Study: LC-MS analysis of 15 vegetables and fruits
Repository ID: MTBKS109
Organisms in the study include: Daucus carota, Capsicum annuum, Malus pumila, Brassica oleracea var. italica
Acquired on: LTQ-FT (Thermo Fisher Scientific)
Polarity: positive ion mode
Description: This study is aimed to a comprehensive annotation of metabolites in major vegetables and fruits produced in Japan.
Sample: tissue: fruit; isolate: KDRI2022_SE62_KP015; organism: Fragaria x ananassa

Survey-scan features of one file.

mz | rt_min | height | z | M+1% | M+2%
434.274 | 51.21 | 6.9e4 | - | - | -
450.233 | 51.21 | 6.5e4 | - | - | -
959.680 | 51.21 | 1.3e4 | - | - | -
439.230 | 51.27 | 5.4e4 | - | - | -
471.162 | 51.27 | 3.2e4 | - | - | -
455.178 | 51.27 | 2.1e4 | - | - | -
237.185 | 51.27 | 1.7e4 | - | - | -
636.397 | 51.34 | 6.0e4 | - | - | -
583.349 | 51.34 | 1.4e4 | - | - | -
392.227 | 51.42 | 4.8e4 | - | - | -
823.339 | 51.42 | 3.9e4 | - | - | -
397.182 | 51.42 | 3.9e4 | - | - | -
413.157 | 51.42 | 2.8e4 | - | - | -
539.227 | 51.49 | 3.5e4 | - | - | -
509.216 | 51.49 | 3.0e4 | - | - | -
846.078 | 51.49 | 1.2e4 | - | - | -
419.263 | 51.54 | 7.4e4 | 1 | 24 | -
401.253 | 51.54 | 5.8e4 | - | - | -
441.245 | 51.54 | 4.3e4 | - | - | -
436.290 | 51.54 | 3.7e4 | - | - | -
574.264 | 51.54 | 2.4e4 | - | - | -
457.220 | 51.54 | 1.9e4 | - | - | -
221.190 | 51.54 | 1.6e4 | - | - | -
459.149 | 51.59 | 4.6e4 | - | - | -
579.219 | 51.59 | 3.2e4 | 1 | 41 | -
595.191 | 51.59 | 1.7e4 | - | - | -
199.987 | 51.59 | 9.5e3 | - | - | -
637.401 | 51.64 | 2.0e4 | - | - | -
532.368 | 51.64 | 1.7e4 | - | - | -
458.298 | 51.64 | 9.8e3 | - | - | -
227.982 | 51.71 | 8.1e3 | - | - | -
680.423 | 51.76 | 5.3e4 | - | - | -
634.299 | 51.76 | 1.4e4 | - | - | -
627.378 | 51.76 | 1.4e4 | - | - | -
343.266 | 51.82 | 6.8e3 | - | - | -
509.216 | 51.95 | 3.3e4 | - | - | -
328.030 | 51.95 | 1.4e4 | - | - | -
325.113 | 51.95 | 1.3e4 | - | - | -
540.228 | 51.95 | 8.5e3 | - | - | -
271.082 | 51.95 | 5.2e3 | - | - | -
434.274 | 52.00 | 4.3e4 | - | - | -
455.203 | 52.00 | 4.1e4 | - | - | -
399.237 | 52.00 | 3.7e4 | - | - | -
681.427 | 52.00 | 1.8e4 | - | - | -
289.091 | 52.00 | 6.8e3 | - | - | -
751.782 | 52.07 | 1.1e4 | - | - | -
670.712 | 52.07 | 9.9e3 | - | - | -
274.092 | 52.07 | 8.3e3 | - | - | -
257.080 | 52.17 | 3.8e4 | - | - | -
660.136 | 52.17 | 3.7e4 | - | - | -
469.331 | 52.17 | 3.3e4 | - | - | -
747.086 | 52.17 | 2.8e4 | - | - | -
843.095 | 52.17 | 2.7e4 | - | - | -
684.430 | 52.17 | 2.6e4 | - | - | -
671.962 | 52.17 | 2.3e4 | - | - | -
527.247 | 52.17 | 2.2e4 | - | - | -
725.451 | 52.17 | 1.7e4 | - | - | -
480.244 | 52.25 | 2.8e4 | - | - | -
614.291 | 52.25 | 1.9e4 | - | - | -
576.394 | 52.25 | 1.3e4 | - | - | -
554.093 | 52.31 | 3.6e4 | - | - | -
501.172 | 52.31 | 1.9e4 | - | - | -
485.199 | 52.31 | 1.8e4 | - | - | -
724.450 | 52.39 | 3.5e4 | - | - | -
611.265 | 52.39 | 1.2e4 | - | - | -
1120.595 | 52.39 | 1.1e4 | - | - | -
560.318 | 52.39 | 8.1e3 | - | - | -
571.251 | 52.45 | 7.8e4 | 1 | 32 | -
967.411 | 52.45 | 1.7e4 | - | - | -
768.477 | 52.50 | 3.1e4 | - | - | -
556.203 | 52.50 | 2.5e4 | - | - | -
224.011 | 52.50 | 9.5e3 | - | - | -
432.258 | 52.55 | 1.9e4 | - | - | -
612.293 | 52.55 | 5.1e3 | - | - | -
569.257 | 52.61 | 3.0e4 | - | - | -
579.218 | 52.61 | 1.7e4 | - | - | -
620.421 | 52.61 | 1.6e4 | - | - | -
574.262 | 52.61 | 8.2e3 | - | - | -
171.076 | 52.61 | 6.4e3 | - | - | -
335.222 | 52.68 | 1.5e4 | - | - | -
497.272 | 52.68 | 1.5e4 | - | - | -
789.793 | 52.68 | 9.4e3 | - | - | -
846.083 | 52.76 | 9.7e3 | - | - | -
325.211 | 52.90 | 6.8e3 | - | - | -
805.329 | 52.98 | 4.6e4 | - | - | -
664.450 | 52.98 | 1.4e4 | - | - | -
845.089 | 52.98 | 9.1e3 | - | - | -
861.262 | 53.06 | 8.4e4 | - | - | -
673.219 | 53.06 | 3.8e4 | - | - | -
614.742 | 53.06 | 3.7e4 | - | - | -
843.096 | 53.06 | 2.9e4 | - | - | -
860.253 | 53.06 | 2.5e4 | - | - | -
855.330 | 53.06 | 1.5e4 | - | - | -
852.392 | 53.06 | 1.4e4 | - | - | -
840.138 | 53.06 | 1.0e4 | - | - | -
392.287 | 53.06 | 9.9e3 | - | - | -
749.419 | 53.06 | 9.8e3 | - | - | -
612.645 | 53.13 | 2.9e4 | - | - | -
962.241 | 53.13 | 2.3e4 | - | - | -
967.427 | 53.13 | 1.6e4 | - | - | -
